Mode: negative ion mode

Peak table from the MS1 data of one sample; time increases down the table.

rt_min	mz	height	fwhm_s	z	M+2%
7.29	122.892	8.1e0	4	-	-
7.29	780.524	3.0e0	2	-	-
7.29	156.874	2.0e0	5	-	-
7.31	158.911	5.1e0	4	-	-
7.31	127.868	1.4e1	5	-	-
7.32	100.933	2.1e1	8	-	-
7.32	118.994	6.1e0	6	-	-
7.32	127.943	5.1e0	3	-	-
7.32	627.699	3.0e0	4	-	-
7.32	137.889	2.0e0	5	-	-
7.33	103.923	1.4e1	7	-	-
7.33	134.988	1.3e1	3	-	-
7.33	167.911	3.0e0	3	-	-
7.34	112.987	4.1e0	9	-	-
7.34	129.869	4.1e0	4	-	-
7.35	892.459	2.0e0	5	-	-
7.36	125.923	1.2e1	8	-	-
7.36	460.145	2.0e0	5	-	-
7.37	634.654	2.0e0	3	-	-
7.37	144.923	1.4e1	6	-	-
7.37	101.939	1.1e1	8	-	-
7.38	183.013	1.3e1	4	-	-
7.39	187.854	1.0e1	4	-	-
7.39	216.854	4.1e0	3	-	-
7.39	155.862	4.1e0	5	-	-
7.40	242.174	1.3e1	6	-	-
7.41	123.906	8.1e0	7	-	-
7.41	113.930	4.1e0	4	-	-
7.41	129.934	3.2e0	4	-	-
7.42	114.934	1.1e1	6	-	-
7.42	134.984	8.1e0	6	-	-
7.42	187.976	7.1e0	8	-	-
7.42	162.837	5.6e0	6	-	-
7.42	160.842	8.0e0	4	-	-
7.42	105.934	3.0e0	4	-	-
7.44	173.867	1.6e1	4	-	-
7.44	477.131	2.0e0	3	-	-
7.45	119.905	3.0e0	5	-	-
7.45	837.678	2.0e0	5	-	-
7.46	117.931	2.1e1	5	-	-
7.46	215.860	7.1e0	3	-	-
7.47	174.876	1.3e1	3	-	-
7.47	151.925	4.1e0	4	-	-
7.48	205.830	2.0e0	3	-	-
7.48	144.918	1.4e1	5	-	-
7.48	147.895	4.1e0	7	-	-
7.48	154.941	4.1e0	4	-	-
7.48	306.841	2.0e0	4	-	-
7.49	125.875	2.2e1	12	-	-
7.49	379.773	4.1e0	4	-	-
7.49	344.812	3.0e0	5	-	-
7.50	114.941	1.0e1	6	-	-
7.50	118.997	5.1e0	5	-	-
7.50	1147.393	3.0e0	2	-	-
7.50	152.927	2.0e0	3	-	-
7.51	146.937	1.9e1	14	-	-
7.51	183.015	1.3e1	8	-	-
7.51	178.905	3.0e0	6	-	-
7.52	112.988	9.1e0	5	-	-
7.52	130.891	3.0e0	5	-	-
7.53	152.891	3.0e0	6	-	-
7.53	173.873	1.5e1	5	-	-
7.53	187.853	1.0e1	4	-	-
7.53	107.906	3.0e0	4	-	-
7.54	262.856	1.1e1	7	-	-
7.54	171.943	5.0e0	3	-	-
7.54	162.853	4.1e0	5	-	-
7.55	206.971	2.2e1	19	-	-
7.55	178.977	1.4e1	4	-	-
7.55	127.901	4.7e0	5	-	-
7.55	1831.951	2.0e0	4	-	-
7.56	169.884	6.1e0	4	-	-
7.56	122.900	5.1e0	5	-	-
7.57	101.934	1.0e1	5	-	-
7.57	141.865	7.1e0	7	-	-
7.58	187.847	1.2e1	9	-	-
7.58	157.862	6.1e0	3	-	-
7.58	294.829	3.0e0	3	-	-
7.58	170.859	3.0e0	3	-	-
7.59	118.992	5.1e0	6	-	-
7.59	112.991	5.1e0	4	-	-
7.59	190.872	4.2e0	3	-	-
7.59	142.946	4.1e0	4	-	-
7.60	145.933	1.6e1	5	-	-
7.60	164.850	3.8e0	3	-	-
7.60	617.643	2.0e0	3	-	-
7.61	217.863	1.1e1	5	-	-
7.61	315.816	3.0e0	3	-	-
7.62	206.969	1.7e1	4	-	-
7.62	125.927	1.6e1	8	-	-
7.62	235.923	5.1e0	7	-	-
7.62	260.865	4.1e0	4	-	-
7.62	171.927	4.1e0	4	-	-
7.63	146.941	2.2e1	3	-	-
7.63	101.931	8.9e0	4	-	-
7.64	125.872	1.9e1	6	-	-
7.64	157.870	5.1e0	5	-	-
7.64	338.798	3.0e0	3	-	-
7.65	217.850	1.0e1	3	-	-
7.65	225.890	5.1e0	5	-	-
7.66	145.927	1.4e1	9	-	-
7.67	174.869	1.1e1	4	-	-
7.67	576.744	3.0e0	5	-	-
7.68	217.874	1.1e1	5	-	-
7.68	206.826	3.0e0	4	-	-
7.68	759.595	3.0e0	3	-	-
7.68	532.253	3.0e0	4	-	-
7.69	146.934	1.9e1	3	-	-
7.69	164.839	3.0e0	4	-	-
7.70	178.974	1.4e1	3	-	-
7.70	587.366	3.0e0	5	-	-
7.70	144.921	1.7e1	6	-	-
7.70	141.871	6.1e0	4	-	-
7.70	206.822	6.1e0	5	-	-
7.71	143.986	4.1e0	8	-	-
7.73	686.609	2.0e0	4	-	-
7.74	134.989	1.0e1	10	-	-
7.74	120.903	5.1e0	4	-	-
7.75	170.867	4.1e0	4	-	-
7.75	160.841	5.1e0	3	-	-
7.75	118.010	2.0e0	7	-	-
7.77	173.875	2.0e1	5	-	-
7.77	469.792	6.1e0	4	-	-
7.77	216.879	4.1e0	4	-	-
7.78	189.855	4.1e0	6	-	-
7.79	125.873	2.5e1	3	-	-
7.79	174.875	1.4e1	5	-	-
7.80	206.971	1.6e1	4	-	-
7.81	126.885	4.1e0	5	-	-
7.81	109.943	2.0e0	4	-	-
7.81	134.896	1.5e1	21	-	-
7.81	216.847	4.1e0	4	-	-
7.82	162.986	1.3e1	5	-	-
7.82	135.897	6.1e0	5	-	-
7.83	127.872	1.4e1	3	-	-
7.83	128.923	5.1e0	5	-	-
7.84	187.849	7.1e0	5	-	-
7.85	100.932	2.5e1	13	-	-
7.85	114.944	1.1e1	3	-	-
7.85	206.917	5.1e0	4	-	-
7.85	112.990	4.1e0	9	-	-
7.85	170.883	3.0e0	4	-	-
7.86	469.783	8.1e0	3	-	-
7.86	141.868	4.1e0	6	-	-
7.86	425.110	3.0e0	5	-	-
7.86	300.795	2.0e0	4	-	-
7.86	774.510	3.0e0	5	-	-
7.86	126.876	2.0e0	5	-	-
7.87	110.947	4.3e0	3	-	-
7.88	162.979	1.4e1	10	-	-
7.88	173.877	1.4e1	4	-	-
7.88	378.780	6.1e0	4	-	-
7.89	153.873	7.1e0	5	-	-
7.89	252.840	4.1e0	4	-	-
7.90	118.993	8.1e0	4	-	-
7.90	262.849	7.6e0	4	-	-
7.90	891.398	2.0e0	4	-	-
7.91	125.872	2.9e1	7	-	-
7.91	206.971	2.0e1	6	-	-
7.91	336.797	4.1e0	6	-	-
7.92	123.904	7.4e0	6	-	-
7.92	142.928	5.1e0	3	-	-
7.92	180.865	9.1e0	3	-	-
7.93	344.825	5.0e0	5	-	-
7.94	117.928	2.3e1	9	-	-
7.94	178.976	1.4e1	6	-	-
7.95	217.866	9.1e0	4	-	-
7.96	143.870	6.1e0	5	-	-
7.96	122.888	6.1e0	6	-	-
7.96	1741.886	2.0e0	4	-	-
7.96	497.706	2.0e0	5	-	-
7.97	145.928	1.7e1	4	-	-
7.97	190.926	9.1e0	4	-	-
7.97	183.019	8.5e0	4	-	-
7.97	189.854	6.1e0	4	-	-
7.97	301.813	2.0e0	5	-	-
7.99	173.870	1.7e1	5	-	-
7.99	160.900	7.9e0	4	-	-
7.99	105.935	3.0e0	8	-	-
7.99	344.800	3.0e0	4	-	-
8.00	289.768	3.0e0	4	-	-
8.01	173.874	2.2e1	11	-	-
8.01	174.873	1.5e1	6	-	-
8.01	128.927	6.1e0	4	-	-
8.02	161.869	1.5e1	4	-	-
8.02	405.261	3.0e0	4	-	-
8.02	167.868	3.0e0	4	-	-
8.03	225.899	7.3e0	6	-	-
8.03	147.889	6.6e0	7	-	-
8.03	564.125	5.1e0	5	-	-
8.03	146.891	4.1e0	4	-	-
8.03	118.991	5.1e0	4	-	-
8.03	160.933	2.0e0	3	-	-
8.04	117.930	2.1e1	5	-	-
8.04	562.096	1.4e1	3	-	-
8.04	272.790	5.1e0	4	-	-
8.05	170.836	4.1e0	5	-	-
8.05	130.888	2.0e0	4	-	-
8.06	126.927	6.1e0	3	-	-
8.06	207.985	2.0e0	2	-	-
8.07	103.920	1.6e1	7	-	-
8.07	535.100	2.0e0	5	-	-
8.08	160.845	8.1e0	4	-	-
8.08	127.936	6.1e0	4	-	-
8.08	165.909	6.1e0	7	-	-
8.08	135.902	5.9e0	5	-	-
8.08	334.790	4.1e0	4	-	-
8.08	134.987	8.1e0	6	-	-
8.08	128.878	2.0e0	4	-	-
8.09	118.931	8.7e0	4	-	-
8.10	125.927	1.7e1	7	-	-
8.10	265.825	2.0e0	4	-	-
8.11	123.906	8.1e0	4	-	-
8.11	721.592	2.0e0	4	-	-
8.12	145.932	2.3e1	6	-	-
8.12	189.845	3.0e0	4	-	-
8.13	469.769	6.1e0	7	-	-
8.13	176.844	4.1e0	5	-	-
8.13	125.873	2.5e1	15	-	-
8.13	118.926	6.1e0	3	-	-
8.13	113.931	5.1e0	4	-	-
8.13	128.886	2.0e0	6	-	-
8.14	144.918	1.2e1	6	-	-
8.14	143.867	5.1e0	7	-	-
8.15	160.841	8.1e0	5	-	-
8.15	122.888	6.1e0	6	-	-
8.15	127.942	6.1e0	3	-	-
8.15	143.977	2.0e0	5	-	-
8.15	742.612	2.0e0	3	-	-
8.16	307.855	7.1e0	4	-	-
8.16	564.112	5.1e0	3	-	-
8.16	216.862	5.1e0	4	-	-
8.16	105.936	3.0e0	4	-	-
8.18	136.897	1.0e1	4	-	-
8.19	127.870	1.9e1	8	-	-
8.19	199.849	8.1e0	6	-	-
8.19	188.837	5.1e0	4	-	-
8.19	155.864	4.1e0	3	-	-
8.19	124.891	3.0e0	2	-	-
8.19	103.922	1.6e1	9	-	-
8.19	114.933	1.0e1	6	-	-
8.19	101.931	9.1e0	4	-	-
8.19	123.900	5.1e0	5	-	-
8.20	174.873	1.6e1	3	-	-
8.20	118.937	6.1e0	3	-	-
8.20	160.906	2.1e0	2	-	-
8.21	162.986	1.3e1	5	-	-
8.21	141.870	5.1e0	4	-	-
8.21	1158.237	2.0e0	5	-	-
8.22	178.982	1.2e1	3	-	-
8.22	172.863	7.0e0	4	-	-
8.22	405.271	5.1e0	5	-	-
8.23	146.940	2.1e1	8	-	-
8.24	218.866	1.5e1	2	-	-
8.24	162.837	8.1e0	9	-	-
8.24	129.871	5.3e0	7	-	-
8.25	135.902	1.0e1	8	-	-
8.26	113.927	7.1e0	6	-	-
8.26	188.855	5.1e0	3	-	-
8.26	228.800	2.0e0	4	-	-
8.28	164.841	4.1e0	3	-	-
8.28	994.341	2.0e0	4	-	-
8.29	134.989	1.0e1	5	-	-
8.29	123.898	6.4e0	5	-	-
8.29	101.945	5.1e0	4	-	-
8.29	496.735	2.0e0	5	-	-
8.30	104.928	4.1e0	5	-	-
8.30	100.932	2.6e1	12	-	-
8.30	206.971	2.0e1	9	-	-
8.30	425.112	8.1e0	4	-	-
8.30	172.826	3.0e0	3	-	-
8.31	262.859	1.5e1	3	-	-
8.31	136.901	9.1e0	4	-	-
8.31	122.896	5.1e0	4	-	-
8.32	206.817	4.1e0	6	-	-
8.33	949.455	2.0e0	3	-	-
8.34	163.910	6.1e0	4	-	-
8.35	205.841	6.1e0	5	-	-
8.35	1076.348	2.0e0	4	-	-
8.35	117.929	2.6e1	3	-	-
8.35	187.844	9.6e0	5	-	-
8.35	440.745	2.0e0	6	-	-
8.35	538.706	2.0e0	5	-	-
8.36	134.891	1.6e1	7	-	-
8.36	174.879	1.4e1	8	-	-
8.36	217.869	7.6e0	6	-	-
8.36	130.890	5.1e0	4	-	-
8.36	808.581	2.0e0	5	-	-
8.37	577.216	2.0e0	4	-	-
8.38	125.872	2.4e1	6	-	-
8.38	203.831	2.0e0	2	-	-
8.39	263.854	4.1e0	5	-	-
8.39	243.860	3.0e0	6	-	-
8.39	212.882	2.0e0	4	-	-
8.40	199.855	8.1e0	4	-	-
8.41	119.915	3.0e0	5	-	-
8.41	102.949	3.0e1	16	-	-
8.42	103.922	1.5e1	10	-	-
8.42	125.925	1.3e1	6	-	-
8.42	183.015	1.0e1	6	-	-
8.42	112.986	6.3e0	4	-	-
8.42	158.913	5.1e0	3	-	-
8.42	330.972	4.1e0	4	-	-
8.42	212.882	2.0e0	4	-	-
8.45	582.623	2.0e0	5	-	-
8.46	162.979	1.1e1	3	-	-
8.46	179.846	4.1e0	4	-	-
8.46	511.239	3.0e0	4	-	-
8.48	206.970	1.7e1	9	-	-
8.48	125.932	1.3e1	5	-	-
8.48	118.932	1.0e1	5	-	-
8.50	173.870	1.7e1	13	-	-
8.50	119.911	4.1e0	3	-	-
8.51	134.898	1.5e1	7	-	-
8.51	126.932	4.7e0	4	-	-
8.51	187.977	4.1e0	5	-	-
8.51	429.794	3.0e0	3	-	-
8.52	100.934	2.3e1	3	-	-
8.52	145.932	1.5e1	6	-	-
8.52	216.856	5.1e0	3	-	-
8.52	160.932	3.0e0	3	-	-
8.52	103.950	2.0e0	6	-	-
8.52	117.928	2.4e1	11	-	-
8.52	172.860	1.2e1	5	-	-
8.52	142.896	5.1e0	5	-	-
8.53	179.840	4.1e0	4	-	-
8.54	127.872	2.8e1	9	-	-
8.54	122.891	7.1e0	4	-	-
8.54	104.928	4.9e0	3	-	-
8.54	138.008	2.0e0	6	-	-
8.55	134.893	2.1e1	7	-	-
8.55	144.926	1.3e1	5	-	-
8.55	192.832	3.0e0	2	-	-
8.57	183.015	1.3e1	6	-	-
8.57	127.945	7.1e0	4	-	-
8.57	219.864	4.1e0	3	-	-
8.57	168.837	4.1e0	4	-	-
8.57	153.871	3.0e0	6	-	-
8.57	218.865	1.2e1	5	-	-
8.57	152.913	4.1e0	6	-	-
8.57	154.931	3.0e0	6	-	-
8.58	160.837	1.1e1	8	-	-
8.58	178.977	1.1e1	9	-	-
8.58	122.898	9.8e0	3	-	-
8.58	199.856	8.1e0	6	-	-
8.59	162.985	1.5e1	5	-	-
8.59	145.927	1.4e1	3	-	-
8.59	754.514	2.0e0	5	-	-
8.60	146.937	2.1e1	6	-	-
8.60	135.900	1.1e1	10	-	-
8.60	164.849	7.1e0	5	-	-
8.60	266.846	5.1e0	6	-	-
8.60	116.828	2.0e0	3	-	-
8.61	128.927	5.1e0	5	-	-
8.62	112.985	8.5e0	9	-	-
8.63	153.877	7.1e0	9	-	-
8.63	161.853	5.1e0	4	-	-
8.63	161.890	4.1e0	6	-	-
8.63	104.924	3.0e0	4	-	-
8.63	100.935	2.4e1	6	-	-
8.63	114.934	1.1e1	3	-	-
8.63	123.895	6.2e0	5	-	-
8.64	206.971	1.5e1	5	-	-
8.64	776.540	3.0e0	4	-	-
8.65	174.874	1.2e1	6	-	-
8.65	101.940	9.1e0	5	-	-
8.65	263.860	4.1e0	3	-	-
8.65	350.862	3.0e0	3	-	-
8.66	352.853	7.1e0	4	-	-
8.67	110.943	4.1e0	4	-	-
8.67	467.717	2.0e0	6	-	-
8.68	146.940	1.4e1	4	-	-
8.68	489.732	3.0e0	3	-	-
8.68	167.873	3.0e0	4	-	-
8.68	599.647	2.0e0	4	-	-
8.68	103.916	1.7e1	4	-	-
8.68	262.860	1.0e1	6	-	-
8.68	190.843	2.0e0	5	-	-
8.68	701.562	2.0e0	4	-	-
8.69	469.781	1.3e1	4	-	-
8.69	215.873	8.1e0	3	-	-
8.69	162.833	7.1e0	3	-	-
8.69	164.834	5.1e0	3	-	-
8.69	368.987	5.1e0	4	-	-
8.69	129.865	5.0e0	5	-	-
8.70	101.933	1.3e1	5	-	-
8.70	135.903	1.2e1	6	-	-
8.70	123.903	6.1e0	3	-	-
8.70	508.713	2.0e0	6	-	-
8.71	162.980	1.5e1	7	-	-
8.71	199.853	1.2e1	4	-	-
8.71	153.864	5.1e0	4	-	-
8.71	200.853	5.1e0	5	-	-
8.71	682.565	4.1e0	4	-	-
8.72	174.880	1.6e1	7	-	-
8.72	134.987	1.3e1	11	-	-
8.72	112.981	6.1e0	4	-	-
8.72	105.937	4.1e0	4	-	-
8.73	103.921	1.7e1	3	-	-
8.74	197.809	6.3e0	4	-	-
